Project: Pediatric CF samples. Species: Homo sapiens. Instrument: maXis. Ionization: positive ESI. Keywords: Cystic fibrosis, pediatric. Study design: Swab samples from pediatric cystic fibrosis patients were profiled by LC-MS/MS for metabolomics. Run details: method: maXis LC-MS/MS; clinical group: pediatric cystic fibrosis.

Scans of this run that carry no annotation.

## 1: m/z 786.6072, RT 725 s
786.615 (rel. 1000)
783.609 (rel. 392)
784.592 (rel. 282)
764.514 (rel. 206)
784.638 (rel. 201)
445.228 (rel. 200)
337.906 (rel. 160)
251.121 (rel. 148)
337.110 (rel. 138)
111.111 (rel. 132)
307.263 (rel. 130)
149.098 (rel. 126)
764.185 (rel. 126)
227.061 (rel. 121)

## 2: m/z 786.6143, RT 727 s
786.620 (rel. 1000)
784.615 (rel. 240)
783.604 (rel. 235)
445.227 (rel. 226)
256.235 (rel. 199)
783.550 (rel. 160)
121.096 (rel. 151)
456.318 (rel. 150)
471.301 (rel. 150)
764.211 (rel. 149)
766.210 (rel. 135)
749.491 (rel. 132)
499.333 (rel. 125)
784.541 (rel. 117)

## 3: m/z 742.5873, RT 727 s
742.583 (rel. 1000)
740.599 (rel. 387)
739.613 (rel. 319)
427.277 (rel. 223)
455.310 (rel. 199)
256.229 (rel. 164)
145.100 (rel. 138)
332.181 (rel. 123)
177.109 (rel. 120)
223.103 (rel. 117)
671.467 (rel. 111)
347.286 (rel. 110)
409.258 (rel. 110)
324.292 (rel. 104)

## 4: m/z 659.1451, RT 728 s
309.276 (rel. 1000)
310.281 (rel. 255)
117.087 (rel. 224)
175.132 (rel. 194)
233.172 (rel. 161)
505.336 (rel. 100)
311.291 (rel. 99)
291.217 (rel. 95)
657.497 (rel. 90)
389.254 (rel. 89)
115.071 (rel. 87)
447.286 (rel. 82)
621.424 (rel. 73)
157.120 (rel. 71)

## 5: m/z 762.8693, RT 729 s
175.129 (rel. 1000)
233.173 (rel. 537)
186.122 (rel. 474)
447.292 (rel. 441)
679.459 (rel. 412)
389.249 (rel. 335)
505.330 (rel. 333)
563.375 (rel. 325)
115.071 (rel. 320)
273.183 (rel. 312)
467.307 (rel. 296)
215.139 (rel. 292)
496.325 (rel. 248)
117.086 (rel. 248)

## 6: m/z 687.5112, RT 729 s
403.243 (rel. 1000)
687.507 (rel. 686)
685.498 (rel. 305)
667.453 (rel. 300)
401.228 (rel. 278)
667.797 (rel. 252)
668.123 (rel. 176)
631.466 (rel. 154)
339.323 (rel. 146)
283.266 (rel. 132)
264.261 (rel. 131)
337.112 (rel. 124)
265.245 (rel. 122)
511.410 (rel. 110)

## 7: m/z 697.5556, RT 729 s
697.560 (rel. 1000)
695.577 (rel. 342)
631.469 (rel. 229)
155.994 (rel. 144)
389.236 (rel. 86)
309.280 (rel. 79)
337.105 (rel. 77)
383.218 (rel. 70)
256.234 (rel. 67)
234.063 (rel. 61)
283.275 (rel. 60)
121.058 (rel. 57)
359.202 (rel. 56)
677.598 (rel. 54)

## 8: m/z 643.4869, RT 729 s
317.171 (rel. 1000)
318.178 (rel. 297)
389.169 (rel. 255)
640.524 (rel. 255)
643.480 (rel. 253)
641.448 (rel. 218)
283.264 (rel. 198)
641.518 (rel. 159)
158.964 (rel. 127)
325.198 (rel. 121)
255.233 (rel. 109)
338.115 (rel. 103)
361.230 (rel. 100)
179.062 (rel. 95)

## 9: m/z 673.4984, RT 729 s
671.520 (rel. 1000)
387.249 (rel. 722)
673.499 (rel. 652)
283.260 (rel. 354)
359.217 (rel. 221)
263.127 (rel. 210)
417.254 (rel. 192)
602.517 (rel. 180)
389.222 (rel. 164)
670.518 (rel. 152)
388.250 (rel. 137)
555.888 (rel. 137)
217.120 (rel. 132)
603.504 (rel. 128)

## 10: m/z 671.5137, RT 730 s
667.785 (rel. 1000)
668.123 (rel. 578)
668.457 (rel. 536)
671.520 (rel. 410)
387.250 (rel. 372)
668.781 (rel. 281)
602.512 (rel. 147)
669.512 (rel. 129)
669.131 (rel. 127)
385.233 (rel. 112)
366.138 (rel. 97)
263.130 (rel. 72)
123.113 (rel. 71)
447.290 (rel. 69)

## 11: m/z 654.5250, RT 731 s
337.103 (rel. 1000)
338.104 (rel. 606)
369.237 (rel. 212)
309.278 (rel. 157)
654.530 (rel. 121)
339.105 (rel. 93)
373.229 (rel. 58)
651.544 (rel. 47)
652.550 (rel. 32)
395.268 (rel. 31)
123.078 (rel. 30)
397.267 (rel. 29)
283.257 (rel. 29)
622.421 (rel. 27)

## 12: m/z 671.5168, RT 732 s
667.788 (rel. 1000)
387.247 (rel. 780)
668.123 (rel. 712)
671.516 (rel. 604)
668.456 (rel. 517)
388.254 (rel. 279)
669.122 (rel. 258)
385.230 (rel. 220)
668.784 (rel. 217)
263.123 (rel. 195)
365.133 (rel. 178)
281.133 (rel. 170)
309.280 (rel. 161)
235.134 (rel. 121)

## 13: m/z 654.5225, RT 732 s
337.102 (rel. 1000)
338.106 (rel. 472)
369.238 (rel. 122)
654.528 (rel. 115)
309.276 (rel. 73)
339.108 (rel. 37)
397.273 (rel. 31)
651.556 (rel. 31)
505.325 (rel. 29)
370.238 (rel. 29)
651.518 (rel. 26)
652.540 (rel. 23)
323.218 (rel. 21)
300.295 (rel. 20)

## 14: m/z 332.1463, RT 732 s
105.029 (rel. 1000)
149.055 (rel. 743)
106.035 (rel. 156)
150.062 (rel. 103)
220.098 (rel. 68)
240.272 (rel. 57)
127.106 (rel. 57)
159.111 (rel. 56)
241.267 (rel. 55)

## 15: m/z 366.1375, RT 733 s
366.135 (rel. 1000)
107.038 (rel. 795)
184.879 (rel. 661)
327.181 (rel. 661)
180.958 (rel. 634)
294.194 (rel. 607)
105.028 (rel. 590)

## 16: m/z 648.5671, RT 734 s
337.102 (rel. 1000)
338.105 (rel. 117)
255.231 (rel. 116)
309.278 (rel. 22)
362.235 (rel. 21)

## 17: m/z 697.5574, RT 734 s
697.559 (rel. 1000)
695.556 (rel. 123)
401.223 (rel. 110)
255.232 (rel. 98)
387.248 (rel. 81)
631.459 (rel. 73)
256.233 (rel. 71)
411.240 (rel. 59)
695.479 (rel. 56)
219.174 (rel. 54)
251.125 (rel. 47)
415.278 (rel. 45)
599.321 (rel. 45)
204.152 (rel. 42)

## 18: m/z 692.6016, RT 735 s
255.229 (rel. 1000)
256.234 (rel. 314)
383.214 (rel. 104)
692.595 (rel. 95)
689.514 (rel. 81)
667.447 (rel. 76)
297.273 (rel. 74)
667.794 (rel. 71)
283.261 (rel. 58)
177.111 (rel. 52)
668.117 (rel. 51)
161.116 (rel. 49)
309.221 (rel. 48)
378.238 (rel. 48)

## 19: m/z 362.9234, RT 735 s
163.073 (rel. 1000)
105.030 (rel. 733)
243.096 (rel. 230)
164.075 (rel. 152)
226.945 (rel. 111)
106.032 (rel. 96)
90.981 (rel. 88)
294.103 (rel. 76)
360.262 (rel. 71)
135.073 (rel. 55)
361.245 (rel. 49)

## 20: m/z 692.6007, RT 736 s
255.230 (rel. 1000)
256.232 (rel. 167)
692.597 (rel. 104)
297.280 (rel. 93)
283.262 (rel. 71)
365.135 (rel. 55)
284.265 (rel. 53)
239.148 (rel. 52)
111.112 (rel. 51)
689.535 (rel. 46)
361.237 (rel. 44)
149.096 (rel. 41)
147.079 (rel. 38)
668.111 (rel. 38)

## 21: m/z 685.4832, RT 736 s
683.532 (rel. 1000)
403.246 (rel. 570)
505.334 (rel. 531)
175.131 (rel. 418)
679.449 (rel. 369)
233.170 (rel. 340)
117.084 (rel. 314)
367.144 (rel. 304)
291.225 (rel. 293)
447.296 (rel. 286)
438.289 (rel. 282)
389.246 (rel. 276)
619.412 (rel. 265)
273.181 (rel. 262)

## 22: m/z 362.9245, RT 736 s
163.072 (rel. 1000)
105.029 (rel. 811)
243.101 (rel. 400)
158.961 (rel. 339)
106.035 (rel. 189)
135.044 (rel. 130)
307.154 (rel. 127)
238.111 (rel. 123)
167.081 (rel. 121)
105.054 (rel. 118)
177.041 (rel. 115)
360.355 (rel. 110)
106.076 (rel. 100)
164.076 (rel. 98)

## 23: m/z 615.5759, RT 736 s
309.277 (rel. 1000)
311.291 (rel. 266)
310.281 (rel. 252)
333.198 (rel. 202)
331.223 (rel. 122)
613.494 (rel. 90)
303.194 (rel. 73)
285.008 (rel. 69)
167.051 (rel. 69)
133.083 (rel. 57)
177.112 (rel. 56)
283.262 (rel. 48)
312.294 (rel. 48)
338.125 (rel. 44)

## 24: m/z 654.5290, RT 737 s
337.103 (rel. 1000)
338.105 (rel. 371)
654.529 (rel. 114)
369.239 (rel. 91)
339.107 (rel. 90)
309.282 (rel. 71)
343.225 (rel. 69)
652.548 (rel. 48)
651.556 (rel. 43)
136.119 (rel. 36)
153.086 (rel. 32)
341.212 (rel. 28)
401.266 (rel. 26)
370.243 (rel. 26)

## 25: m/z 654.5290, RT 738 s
337.103 (rel. 1000)
338.106 (rel. 345)
654.531 (rel. 167)
369.241 (rel. 106)
339.107 (rel. 101)
651.550 (rel. 77)
309.274 (rel. 44)
283.261 (rel. 36)
315.158 (rel. 31)
367.212 (rel. 29)
211.100 (rel. 26)
344.183 (rel. 26)
343.228 (rel. 25)
135.097 (rel. 22)

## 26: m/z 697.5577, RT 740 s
697.555 (rel. 1000)
695.571 (rel. 175)
255.231 (rel. 106)
387.250 (rel. 82)
383.223 (rel. 69)
694.605 (rel. 50)
256.231 (rel. 43)
300.289 (rel. 41)
411.307 (rel. 40)
442.295 (rel. 39)
207.129 (rel. 38)
137.098 (rel. 38)
627.442 (rel. 37)
309.282 (rel. 35)

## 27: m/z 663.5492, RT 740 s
663.548 (rel. 1000)
311.291 (rel. 618)
621.413 (rel. 449)
505.335 (rel. 406)
447.296 (rel. 405)
389.249 (rel. 393)
563.378 (rel. 327)
157.117 (rel. 242)
467.309 (rel. 234)
215.162 (rel. 213)
622.424 (rel. 205)
331.207 (rel. 201)
661.522 (rel. 200)
390.251 (rel. 191)

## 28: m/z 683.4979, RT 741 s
366.137 (rel. 1000)
365.135 (rel. 964)
233.170 (rel. 698)
175.130 (rel. 549)
337.104 (rel. 532)
117.086 (rel. 417)
679.461 (rel. 349)
447.281 (rel. 312)
291.215 (rel. 310)
367.137 (rel. 310)
338.105 (rel. 306)
186.120 (rel. 257)
505.339 (rel. 239)
621.420 (rel. 222)

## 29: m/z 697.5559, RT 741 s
697.558 (rel. 1000)
695.581 (rel. 192)
695.523 (rel. 100)
255.230 (rel. 90)
387.247 (rel. 81)
256.232 (rel. 74)
383.208 (rel. 70)
307.265 (rel. 69)
133.081 (rel. 55)
283.255 (rel. 49)
343.223 (rel. 46)
262.219 (rel. 42)
539.355 (rel. 41)
680.595 (rel. 40)

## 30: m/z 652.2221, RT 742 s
337.103 (rel. 1000)
338.106 (rel. 178)
255.228 (rel. 36)
339.104 (rel. 31)
256.233 (rel. 28)
369.241 (rel. 23)

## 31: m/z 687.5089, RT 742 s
389.247 (rel. 1000)
438.287 (rel. 860)
505.333 (rel. 689)
403.246 (rel. 676)
447.290 (rel. 657)
621.416 (rel. 611)
679.457 (rel. 600)
467.306 (rel. 595)
186.120 (rel. 469)
371.234 (rel. 466)
564.386 (rel. 429)
680.468 (rel. 416)
175.134 (rel. 407)
117.088 (rel. 397)

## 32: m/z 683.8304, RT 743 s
117.087 (rel. 1000)
365.131 (rel. 983)
366.139 (rel. 867)
233.172 (rel. 765)
175.130 (rel. 709)
505.330 (rel. 597)
563.374 (rel. 575)
447.292 (rel. 551)
115.072 (rel. 467)
215.145 (rel. 433)
681.540 (rel. 421)
621.417 (rel. 410)
157.121 (rel. 375)
338.101 (rel. 361)

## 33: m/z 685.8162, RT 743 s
175.129 (rel. 1000)
679.461 (rel. 809)
447.290 (rel. 739)
273.183 (rel. 636)
505.328 (rel. 595)
621.413 (rel. 544)
157.119 (rel. 533)
563.375 (rel. 530)
389.251 (rel. 487)
467.310 (rel. 461)
117.088 (rel. 452)
186.120 (rel. 429)
197.111 (rel. 417)
445.274 (rel. 404)

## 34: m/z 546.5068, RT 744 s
283.260 (rel. 1000)
337.100 (rel. 310)
284.261 (rel. 192)
338.099 (rel. 98)
255.230 (rel. 91)
235.144 (rel. 87)
90.972 (rel. 84)
262.110 (rel. 76)
174.993 (rel. 66)
180.991 (rel. 65)
151.096 (rel. 62)
228.197 (rel. 59)
149.127 (rel. 58)
283.310 (rel. 54)

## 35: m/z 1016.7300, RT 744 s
1016.734 (rel. 1000)
175.130 (rel. 773)
1014.739 (rel. 537)
117.087 (rel. 522)
115.073 (rel. 421)
302.203 (rel. 351)
1013.764 (rel. 344)
1014.244 (rel. 324)
853.589 (rel. 319)
244.165 (rel. 303)
233.173 (rel. 275)
737.493 (rel. 266)
302.709 (rel. 261)
589.939 (rel. 255)

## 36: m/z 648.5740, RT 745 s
337.103 (rel. 1000)
255.229 (rel. 223)
338.106 (rel. 141)
283.259 (rel. 42)
256.230 (rel. 41)

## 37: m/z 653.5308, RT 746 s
337.103 (rel. 1000)
653.530 (rel. 317)
338.106 (rel. 218)
339.108 (rel. 31)
651.541 (rel. 31)
369.236 (rel. 22)

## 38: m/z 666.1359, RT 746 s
663.541 (rel. 1000)
664.561 (rel. 700)
365.134 (rel. 683)
325.199 (rel. 563)
505.331 (rel. 429)
187.144 (rel. 382)
226.947 (rel. 379)
525.353 (rel. 377)
151.106 (rel. 332)
366.138 (rel. 321)
233.171 (rel. 317)
326.953 (rel. 269)
331.203 (rel. 261)
135.113 (rel. 248)

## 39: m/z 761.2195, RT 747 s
175.130 (rel. 1000)
233.173 (rel. 763)
737.499 (rel. 756)
157.119 (rel. 744)
117.087 (rel. 689)
244.166 (rel. 657)
679.469 (rel. 595)
302.208 (rel. 548)
389.253 (rel. 513)
563.378 (rel. 483)
291.212 (rel. 471)
505.333 (rel. 416)
447.291 (rel. 412)
438.286 (rel. 406)

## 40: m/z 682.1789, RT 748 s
365.134 (rel. 1000)
337.105 (rel. 477)
366.138 (rel. 247)
175.129 (rel. 155)
233.173 (rel. 149)
621.419 (rel. 143)
117.086 (rel. 122)
338.107 (rel. 118)
505.335 (rel. 115)
447.296 (rel. 101)
291.214 (rel. 99)
389.253 (rel. 98)
157.119 (rel. 89)
679.460 (rel. 87)

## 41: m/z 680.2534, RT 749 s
365.134 (rel. 1000)
337.103 (rel. 437)
366.137 (rel. 206)
505.334 (rel. 77)
338.104 (rel. 71)
389.247 (rel. 67)
621.423 (rel. 58)
447.290 (rel. 58)
117.086 (rel. 48)
563.374 (rel. 43)
233.172 (rel. 37)
175.131 (rel. 35)
395.262 (rel. 33)
367.139 (rel. 33)

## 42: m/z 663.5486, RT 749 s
663.549 (rel. 1000)
311.294 (rel. 357)
495.274 (rel. 158)
365.137 (rel. 154)
660.513 (rel. 145)
325.197 (rel. 145)
186.125 (rel. 125)
621.410 (rel. 125)
661.535 (rel. 115)
151.117 (rel. 110)
551.333 (rel. 106)
255.149 (rel. 100)
289.187 (rel. 100)
505.336 (rel. 99)

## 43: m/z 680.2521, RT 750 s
365.134 (rel. 1000)
337.103 (rel. 429)
366.137 (rel. 234)
447.292 (rel. 97)
338.103 (rel. 70)
563.375 (rel. 62)
607.385 (rel. 62)
505.329 (rel. 56)
117.089 (rel. 50)
495.268 (rel. 47)
621.415 (rel. 46)
233.171 (rel. 46)
331.211 (rel. 39)
115.072 (rel. 37)

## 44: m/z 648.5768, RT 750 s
337.102 (rel. 1000)
255.229 (rel. 396)
338.108 (rel. 141)
283.262 (rel. 69)
256.229 (rel. 56)

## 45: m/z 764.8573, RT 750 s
157.119 (rel. 1000)
764.863 (rel. 928)
679.456 (rel. 814)
175.128 (rel. 733)
737.502 (rel. 721)
380.243 (rel. 646)
409.272 (rel. 618)
117.088 (rel. 610)
467.308 (rel. 598)
621.419 (rel. 534)
496.330 (rel. 477)
447.291 (rel. 428)
115.069 (rel. 404)
563.371 (rel. 399)

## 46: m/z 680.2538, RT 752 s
365.133 (rel. 1000)
337.103 (rel. 432)
495.265 (rel. 193)
366.137 (rel. 167)
607.387 (rel. 151)
551.327 (rel. 147)
663.458 (rel. 89)
447.290 (rel. 84)
621.413 (rel. 82)
389.251 (rel. 78)
175.130 (rel. 71)
233.174 (rel. 66)
338.105 (rel. 66)
608.396 (rel. 62)

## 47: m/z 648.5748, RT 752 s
337.102 (rel. 1000)
255.229 (rel. 496)
338.107 (rel. 142)
283.260 (rel. 78)
256.231 (rel. 71)
284.266 (rel. 25)

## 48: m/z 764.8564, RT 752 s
175.130 (rel. 1000)
233.170 (rel. 927)
762.582 (rel. 780)
621.416 (rel. 743)
563.375 (rel. 735)
764.847 (rel. 713)
157.119 (rel. 705)
447.297 (rel. 662)
761.576 (rel. 653)
505.327 (rel. 649)
215.143 (rel. 642)
679.453 (rel. 594)
389.251 (rel. 533)
117.087 (rel. 523)

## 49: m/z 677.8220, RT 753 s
365.134 (rel. 1000)
663.453 (rel. 601)
337.103 (rel. 446)
607.391 (rel. 286)
664.457 (rel. 189)
366.140 (rel. 151)
338.107 (rel. 88)
551.330 (rel. 78)
608.394 (rel. 78)
233.173 (rel. 75)
175.130 (rel. 34)
563.382 (rel. 29)
552.331 (rel. 27)
309.274 (rel. 26)

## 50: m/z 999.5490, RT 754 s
337.102 (rel. 1000)
338.107 (rel. 167)
685.433 (rel. 113)
686.436 (rel. 55)

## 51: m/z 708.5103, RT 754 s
365.134 (rel. 1000)
551.327 (rel. 501)
607.389 (rel. 394)
663.451 (rel. 263)
495.264 (rel. 257)
664.455 (rel. 211)
608.390 (rel. 199)
366.138 (rel. 117)
552.335 (rel. 114)
705.557 (rel. 86)
687.129 (rel. 86)
687.457 (rel. 80)
439.198 (rel. 73)
553.329 (rel. 72)

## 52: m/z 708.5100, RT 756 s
365.136 (rel. 1000)
607.389 (rel. 528)
551.327 (rel. 523)
663.451 (rel. 417)
495.266 (rel. 352)
608.391 (rel. 248)
366.138 (rel. 205)
705.561 (rel. 172)
552.330 (rel. 170)
664.455 (rel. 147)
496.267 (rel. 122)
665.460 (rel. 90)
686.792 (rel. 86)
706.564 (rel. 75)

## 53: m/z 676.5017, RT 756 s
663.452 (rel. 1000)
365.135 (rel. 622)
607.389 (rel. 565)
337.104 (rel. 268)
551.325 (rel. 159)
664.452 (rel. 79)
366.139 (rel. 73)
117.088 (rel. 64)
495.266 (rel. 46)
233.173 (rel. 44)
175.133 (rel. 42)
281.245 (rel. 40)
338.107 (rel. 33)
608.392 (rel. 32)

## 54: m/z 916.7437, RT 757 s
309.279 (rel. 1000)
310.280 (rel. 277)
913.659 (rel. 141)
419.279 (rel. 100)
914.656 (rel. 90)
117.087 (rel. 89)
848.672 (rel. 75)
575.496 (rel. 72)
215.160 (rel. 68)
211.136 (rel. 65)
914.785 (rel. 64)
914.610 (rel. 63)
95.048 (rel. 60)
153.127 (rel. 57)

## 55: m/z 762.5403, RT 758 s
233.172 (rel. 1000)
505.331 (rel. 755)
175.129 (rel. 680)
447.290 (rel. 666)
737.498 (rel. 512)
117.087 (rel. 462)
679.453 (rel. 400)
621.422 (rel. 340)
186.123 (rel. 333)
563.401 (rel. 324)
389.249 (rel. 311)
563.371 (rel. 304)
760.590 (rel. 304)
759.586 (rel. 283)

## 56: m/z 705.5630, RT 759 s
365.135 (rel. 1000)
607.394 (rel. 355)
663.459 (rel. 284)
551.331 (rel. 257)
366.141 (rel. 255)
705.572 (rel. 251)
495.265 (rel. 246)
685.439 (rel. 130)
552.334 (rel. 84)
608.416 (rel. 83)
664.479 (rel. 80)
311.290 (rel. 73)
308.264 (rel. 65)
664.449 (rel. 53)

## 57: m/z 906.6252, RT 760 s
838.634 (rel. 1000)
839.637 (rel. 490)
245.100 (rel. 224)
840.645 (rel. 160)
337.099 (rel. 127)
233.174 (rel. 126)
209.153 (rel. 118)
836.776 (rel. 117)
430.908 (rel. 113)
903.740 (rel. 113)
407.365 (rel. 103)
589.417 (rel. 103)
904.647 (rel. 102)
839.751 (rel. 100)

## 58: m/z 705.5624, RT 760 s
365.133 (rel. 1000)
366.138 (rel. 228)
607.383 (rel. 227)
551.331 (rel. 109)
685.433 (rel. 98)
226.949 (rel. 73)
495.270 (rel. 73)
663.456 (rel. 61)
367.140 (rel. 51)
608.386 (rel. 47)
687.141 (rel. 45)
364.863 (rel. 44)
379.242 (rel. 44)
185.115 (rel. 43)

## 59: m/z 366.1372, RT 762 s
119.083 (rel. 1000)
105.031 (rel. 709)
352.382 (rel. 588)
198.220 (rel. 557)
124.106 (rel. 424)
199.108 (rel. 424)
232.085 (rel. 399)

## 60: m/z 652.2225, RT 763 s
337.101 (rel. 1000)
338.106 (rel. 149)
255.231 (rel. 67)
339.106 (rel. 30)

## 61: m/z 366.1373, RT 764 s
366.142 (rel. 1000)
105.027 (rel. 679)
191.085 (rel. 549)
90.972 (rel. 471)
309.125 (rel. 316)

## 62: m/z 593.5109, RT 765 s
593.509 (rel. 1000)
311.212 (rel. 98)
121.098 (rel. 93)
284.259 (rel. 93)
119.078 (rel. 91)
591.534 (rel. 91)
238.103 (rel. 79)
104.002 (rel. 74)
221.153 (rel. 72)
228.237 (rel. 70)
77.032 (rel. 69)
307.160 (rel. 68)
591.483 (rel. 63)
227.132 (rel. 60)

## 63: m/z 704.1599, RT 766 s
365.133 (rel. 1000)
226.949 (rel. 213)
366.142 (rel. 155)
175.129 (rel. 152)
307.265 (rel. 140)
430.912 (rel. 77)
445.271 (rel. 70)
438.287 (rel. 68)
702.537 (rel. 66)
308.269 (rel. 66)
349.274 (rel. 65)
701.532 (rel. 63)
283.260 (rel. 54)
207.131 (rel. 53)

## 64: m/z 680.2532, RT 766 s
365.134 (rel. 1000)
337.101 (rel. 465)
366.139 (rel. 216)
495.263 (rel. 159)
607.388 (rel. 144)
551.327 (rel. 138)
338.106 (rel. 133)
175.130 (rel. 103)
447.296 (rel. 89)
505.330 (rel. 81)
621.417 (rel. 79)
117.086 (rel. 78)
552.330 (rel. 71)
563.376 (rel. 69)

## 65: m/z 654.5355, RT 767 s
337.102 (rel. 1000)
338.107 (rel. 404)
654.535 (rel. 216)
317.172 (rel. 138)
339.109 (rel. 86)
195.096 (rel. 68)
651.552 (rel. 53)
283.260 (rel. 50)
183.100 (rel. 49)
307.263 (rel. 47)
652.562 (rel. 41)
199.145 (rel. 37)
295.189 (rel. 30)
343.216 (rel. 29)

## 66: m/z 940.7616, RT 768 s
283.260 (rel. 1000)
940.759 (rel. 443)
284.266 (rel. 201)
937.672 (rel. 189)
134.088 (rel. 173)
938.697 (rel. 149)
937.780 (rel. 126)
345.203 (rel. 110)
131.082 (rel. 103)
936.749 (rel. 94)
737.406 (rel. 92)
127.106 (rel. 90)
430.915 (rel. 89)
277.175 (rel. 88)

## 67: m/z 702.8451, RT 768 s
365.138 (rel. 1000)
307.263 (rel. 530)
117.087 (rel. 382)
233.177 (rel. 208)
195.144 (rel. 197)
700.553 (rel. 189)
407.301 (rel. 185)
291.216 (rel. 177)
227.163 (rel. 172)
699.548 (rel. 168)
308.261 (rel. 163)
175.130 (rel. 158)
561.350 (rel. 154)
440.336 (rel. 135)

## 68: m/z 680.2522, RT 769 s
365.134 (rel. 1000)
337.103 (rel. 415)
366.138 (rel. 185)
338.106 (rel. 82)
175.130 (rel. 69)
607.388 (rel. 61)
505.334 (rel. 58)
495.264 (rel. 55)
367.142 (rel. 42)
563.372 (rel. 42)
663.451 (rel. 41)
551.331 (rel. 39)
447.291 (rel. 38)
117.085 (rel. 38)

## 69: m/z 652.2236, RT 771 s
337.102 (rel. 1000)
338.105 (rel. 247)
255.230 (rel. 64)
339.105 (rel. 34)
256.234 (rel. 29)

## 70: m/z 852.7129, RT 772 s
283.262 (rel. 1000)
337.103 (rel. 475)
852.706 (rel. 358)
849.690 (rel. 308)
284.268 (rel. 251)
850.691 (rel. 251)
850.619 (rel. 233)
539.429 (rel. 174)
422.357 (rel. 146)
540.452 (rel. 131)
338.104 (rel. 128)
332.264 (rel. 123)
413.377 (rel. 123)
565.406 (rel. 115)

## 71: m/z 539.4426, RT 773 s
227.139 (rel. 1000)
539.440 (rel. 475)
228.139 (rel. 146)
233.078 (rel. 105)
176.019 (rel. 80)
167.141 (rel. 73)
275.115 (rel. 67)
282.180 (rel. 62)
283.281 (rel. 59)
199.116 (rel. 58)
537.263 (rel. 53)
537.498 (rel. 51)
261.104 (rel. 51)
525.540 (rel. 51)

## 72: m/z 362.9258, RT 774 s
163.071 (rel. 1000)
105.030 (rel. 646)
164.077 (rel. 328)
243.097 (rel. 243)
158.964 (rel. 225)
106.036 (rel. 144)
295.091 (rel. 84)
268.297 (rel. 58)
320.157 (rel. 58)
304.176 (rel. 56)
226.948 (rel. 51)

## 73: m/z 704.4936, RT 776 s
365.134 (rel. 1000)
175.130 (rel. 141)
563.373 (rel. 128)
233.172 (rel. 101)
117.087 (rel. 91)
366.140 (rel. 85)
679.459 (rel. 83)
186.120 (rel. 75)
291.213 (rel. 71)
466.297 (rel. 70)
702.538 (rel. 67)
525.339 (rel. 62)
505.327 (rel. 61)
389.249 (rel. 52)

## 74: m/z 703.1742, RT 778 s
365.133 (rel. 1000)
233.170 (rel. 420)
175.130 (rel. 401)
117.087 (rel. 384)
701.548 (rel. 292)
307.260 (rel. 280)
115.071 (rel. 256)
157.117 (rel. 213)
273.193 (rel. 196)
496.320 (rel. 188)
679.459 (rel. 182)
621.412 (rel. 171)
313.197 (rel. 152)
409.265 (rel. 151)

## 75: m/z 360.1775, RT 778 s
105.028 (rel. 1000)
163.072 (rel. 545)
106.031 (rel. 102)
91.053 (rel. 47)
164.070 (rel. 30)
201.085 (rel. 26)

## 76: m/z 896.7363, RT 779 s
283.261 (rel. 1000)
896.736 (rel. 485)
284.264 (rel. 168)
893.705 (rel. 122)
894.709 (rel. 100)
894.653 (rel. 77)
838.629 (rel. 70)
521.378 (rel. 56)
415.254 (rel. 55)
415.336 (rel. 52)
467.328 (rel. 52)
315.287 (rel. 51)
204.058 (rel. 49)
302.209 (rel. 45)

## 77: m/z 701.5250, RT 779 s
175.129 (rel. 1000)
307.264 (rel. 684)
233.170 (rel. 644)
679.462 (rel. 468)
157.120 (rel. 456)
447.294 (rel. 454)
701.532 (rel. 453)
389.248 (rel. 451)
699.531 (rel. 410)
117.088 (rel. 375)
505.330 (rel. 324)
698.542 (rel. 311)
291.209 (rel. 295)
186.120 (rel. 287)

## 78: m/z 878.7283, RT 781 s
878.724 (rel. 1000)
309.276 (rel. 248)
875.726 (rel. 244)
876.724 (rel. 173)
248.217 (rel. 154)
206.133 (rel. 117)
302.214 (rel. 107)
557.413 (rel. 106)
875.629 (rel. 106)
646.542 (rel. 98)
167.192 (rel. 97)
157.107 (rel. 96)
311.283 (rel. 96)
297.284 (rel. 96)

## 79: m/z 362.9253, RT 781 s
105.030 (rel. 1000)
163.073 (rel. 935)
164.077 (rel. 191)
90.969 (rel. 91)
158.963 (rel. 86)
106.033 (rel. 82)
243.097 (rel. 80)
165.074 (rel. 71)
207.147 (rel. 64)
127.109 (rel. 51)
162.859 (rel. 47)
359.817 (rel. 43)
360.201 (rel. 43)
163.037 (rel. 41)

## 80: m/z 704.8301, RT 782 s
365.135 (rel. 1000)
447.288 (rel. 207)
505.330 (rel. 188)
175.129 (rel. 187)
157.120 (rel. 167)
233.173 (rel. 159)
117.086 (rel. 146)
563.377 (rel. 139)
389.248 (rel. 136)
186.119 (rel. 131)
366.138 (rel. 119)
291.213 (rel. 119)
244.162 (rel. 114)
621.416 (rel. 95)

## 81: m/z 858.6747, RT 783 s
858.670 (rel. 1000)
283.268 (rel. 659)
855.685 (rel. 478)
117.088 (rel. 473)
147.115 (rel. 449)
317.216 (rel. 407)
547.408 (rel. 385)
856.636 (rel. 383)
549.427 (rel. 366)
856.680 (rel. 363)
95.017 (rel. 332)
554.372 (rel. 332)
458.293 (rel. 319)
720.596 (rel. 281)

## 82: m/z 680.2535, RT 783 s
365.134 (rel. 1000)
337.102 (rel. 374)
366.138 (rel. 254)
338.106 (rel. 82)
367.138 (rel. 49)

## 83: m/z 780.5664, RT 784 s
117.088 (rel. 1000)
175.128 (rel. 961)
233.171 (rel. 529)
505.335 (rel. 385)
447.294 (rel. 383)
737.501 (rel. 343)
244.161 (rel. 330)
679.450 (rel. 319)
291.213 (rel. 315)
157.119 (rel. 302)
467.306 (rel. 294)
273.191 (rel. 234)
778.630 (rel. 231)
115.070 (rel. 213)

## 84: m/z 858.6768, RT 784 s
858.667 (rel. 1000)
855.671 (rel. 348)
147.110 (rel. 253)
794.626 (rel. 243)
523.419 (rel. 207)
854.614 (rel. 201)
351.727 (rel. 197)
854.715 (rel. 191)
284.264 (rel. 184)
226.953 (rel. 170)
489.358 (rel. 164)
99.079 (rel. 160)
243.200 (rel. 160)
407.281 (rel. 160)

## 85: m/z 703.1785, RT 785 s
365.133 (rel. 1000)
233.173 (rel. 816)
175.130 (rel. 645)
117.086 (rel. 568)
679.461 (rel. 434)
186.121 (rel. 421)
505.332 (rel. 415)
447.288 (rel. 399)
291.215 (rel. 360)
621.424 (rel. 356)
563.375 (rel. 348)
389.247 (rel. 322)
157.119 (rel. 320)
438.287 (rel. 286)

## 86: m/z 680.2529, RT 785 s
365.134 (rel. 1000)
337.103 (rel. 449)
366.138 (rel. 192)
338.106 (rel. 82)
367.139 (rel. 42)

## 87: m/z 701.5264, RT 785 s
175.129 (rel. 1000)
233.172 (rel. 780)
117.087 (rel. 697)
505.330 (rel. 604)
563.378 (rel. 597)
157.119 (rel. 592)
447.290 (rel. 515)
389.251 (rel. 492)
621.419 (rel. 461)
679.459 (rel. 449)
244.163 (rel. 340)
115.071 (rel. 325)
186.121 (rel. 311)
680.456 (rel. 298)

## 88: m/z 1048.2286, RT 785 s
1045.249 (rel. 1000)
1045.756 (rel. 901)
1046.243 (rel. 893)
1048.242 (rel. 617)
175.130 (rel. 414)
117.085 (rel. 322)
157.121 (rel. 241)
1043.767 (rel. 221)
215.143 (rel. 218)
233.172 (rel. 216)
99.078 (rel. 211)
621.407 (rel. 165)
349.260 (rel. 164)
291.217 (rel. 163)

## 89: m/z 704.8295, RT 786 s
365.135 (rel. 1000)
175.130 (rel. 277)
117.087 (rel. 250)
233.172 (rel. 241)
563.378 (rel. 213)
505.332 (rel. 208)
447.294 (rel. 205)
621.420 (rel. 166)
157.119 (rel. 164)
679.458 (rel. 164)
186.122 (rel. 155)
389.249 (rel. 146)
366.137 (rel. 128)
215.145 (rel. 124)

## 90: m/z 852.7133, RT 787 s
283.261 (rel. 1000)
284.259 (rel. 303)
852.712 (rel. 296)
849.687 (rel. 98)
850.699 (rel. 53)
850.667 (rel. 52)
565.432 (rel. 41)
566.426 (rel. 41)
99.038 (rel. 39)
337.110 (rel. 36)
218.916 (rel. 34)
226.947 (rel. 34)
567.427 (rel. 33)
848.672 (rel. 32)

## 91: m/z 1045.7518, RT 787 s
1045.752 (rel. 1000)
1043.766 (rel. 597)
117.087 (rel. 254)
1042.781 (rel. 243)
175.128 (rel. 234)
233.170 (rel. 185)
1043.283 (rel. 155)
563.371 (rel. 154)
505.335 (rel. 144)
159.133 (rel. 130)
502.869 (rel. 101)
292.220 (rel. 95)
737.508 (rel. 93)
477.838 (rel. 92)
